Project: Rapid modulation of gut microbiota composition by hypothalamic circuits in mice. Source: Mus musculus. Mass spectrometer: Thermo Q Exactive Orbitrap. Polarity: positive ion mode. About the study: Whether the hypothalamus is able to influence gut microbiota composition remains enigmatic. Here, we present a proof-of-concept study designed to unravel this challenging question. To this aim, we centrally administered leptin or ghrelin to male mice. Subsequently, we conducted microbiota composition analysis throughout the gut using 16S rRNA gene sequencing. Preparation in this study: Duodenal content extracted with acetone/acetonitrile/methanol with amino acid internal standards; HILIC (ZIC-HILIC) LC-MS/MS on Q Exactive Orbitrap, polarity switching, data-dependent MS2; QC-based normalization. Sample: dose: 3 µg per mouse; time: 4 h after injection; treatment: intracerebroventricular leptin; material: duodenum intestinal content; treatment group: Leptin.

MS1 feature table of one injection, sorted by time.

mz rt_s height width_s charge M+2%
118.0905 831 7.7e4 35 - -
142.0264 834 2.8e5 55 - -
374.1820 834 1.7e5 13 - -
419.2403 834 6.5e4 19 - -
234.1083 837 1.5e6 13 - -
114.0704 837 6.8e5 260 - -
294.1292 837 1.9e5 13 - -
560.3184 837 1.6e5 19 - -
132.1130 837 9.0e4 71 - -
411.2343 837 6.4e4 32 - -
177.0870 837 5.7e4 19 - -
137.0458 840 2.1e6 51 - -
245.1858 840 1.3e6 13 1 -
303.1449 840 7.2e5 13 - -
121.0648 840 6.3e5 112 - -
340.1976 840 4.2e5 16 1 -
387.2711 840 3.6e5 19 - -
144.0808 840 2.7e5 77 - -
161.1073 840 2.2e5 90 - -
133.0970 840 2.2e5 87 - -
160.0757 840 2.1e5 29 - -
121.0841 840 1.6e5 67 - -
121.0761 840 1.2e5 26 - -
141.0660 840 1.0e5 61 - -
219.1339 840 8.0e4 93 - -
114.1276 840 6.6e4 26 - -
165.0546 840 6.6e4 122 - -
227.1250 844 9.7e5 58 - -
425.2505 844 5.9e5 16 - -
114.0711 844 5.9e5 13 - -
247.1035 844 3.1e5 10 - -
114.0726 844 2.8e5 35 - -
136.0426 844 7.3e4 45 - -
208.1192 844 7.0e4 55 - -
377.2987 844 6.0e4 167 - -
152.0585 844 5.8e4 48 - -
359.2649 847 8.5e5 19 1 -
334.6625 847 3.5e5 13 - -
391.2367 847 2.0e5 19 - -
430.7406 847 1.8e5 13 - -
462.2741 847 1.2e5 13 - -
90.0521 847 8.2e4 29 - -
361.2080 847 8.2e4 13 - -
398.2030 847 8.2e4 13 - -
513.3391 847 8.2e4 29 - -
106.0525 847 7.7e4 32 - -
460.3126 847 7.4e4 45 - -
380.3265 847 7.3e4 183 - -
351.1502 847 6.3e4 29 - -
119.0162 847 4.5e4 22 - -
141.1135 850 7.9e5 96 - -
379.1456 850 5.7e5 13 - -
220.0927 850 5.5e5 13 - -
456.2926 850 4.8e5 16 1 -
228.6499 850 1.8e5 13 - -
215.1390 850 1.6e5 39 - -
81.0423 850 1.2e5 77 - -
423.2594 850 9.1e4 19 - -
404.1923 850 7.0e4 19 - -
127.0503 850 5.8e4 96 - -
167.0815 850 5.5e4 64 - -
185.0921 850 5.0e4 51 - -
104.0706 853 2.1e6 96 1 -
130.0863 853 1.2e6 51 - -
88.0757 853 8.2e5 157 1 -
231.1702 853 4.3e5 16 - -
569.2675 853 2.7e5 13 - -
175.1075 853 2.3e5 32 - -
363.2056 853 2.2e5 13 - -
376.2955 853 2.1e5 266 - -
614.3868 853 1.9e5 13 - -
486.3032 853 1.4e5 22 - -
417.2452 853 1.3e5 13 - -
132.1071 853 1.1e5 48 - -
378.1615 853 1.0e5 13 - -
190.1074 853 7.6e4 39 - -
122.0682 853 6.5e4 61 - -
154.0723 853 5.6e4 22 - -
210.1124 853 5.5e4 45 - -
222.1489 853 5.3e4 48 - -
158.0812 853 4.7e4 64 - -
93.0651 853 4.6e4 29 - -
123.0553 856 1.3e6 35 - -
62.0603 856 1.2e6 39 - -
301.1867 856 8.5e5 13 - -
370.2083 856 3.6e5 19 1 -
460.2663 856 1.4e5 13 - -
632.3402 856 1.2e5 13 - -
181.9882 856 1.2e5 42 - -
467.2611 856 9.8e4 19 - -
316.2339 856 6.5e4 16 - -
389.2387 856 6.1e4 19 - -
138.9953 856 5.2e4 45 - -
209.9459 856 5.0e4 45 - -
474.3037 860 1.9e5 13 - -
107.9670 860 1.4e5 45 - -
274.6686 860 1.2e5 13 - -
183.6161 860 9.0e4 13 - -
105.0424 863 1.7e6 99 - -
72.0809 863 6.5e5 16 - -
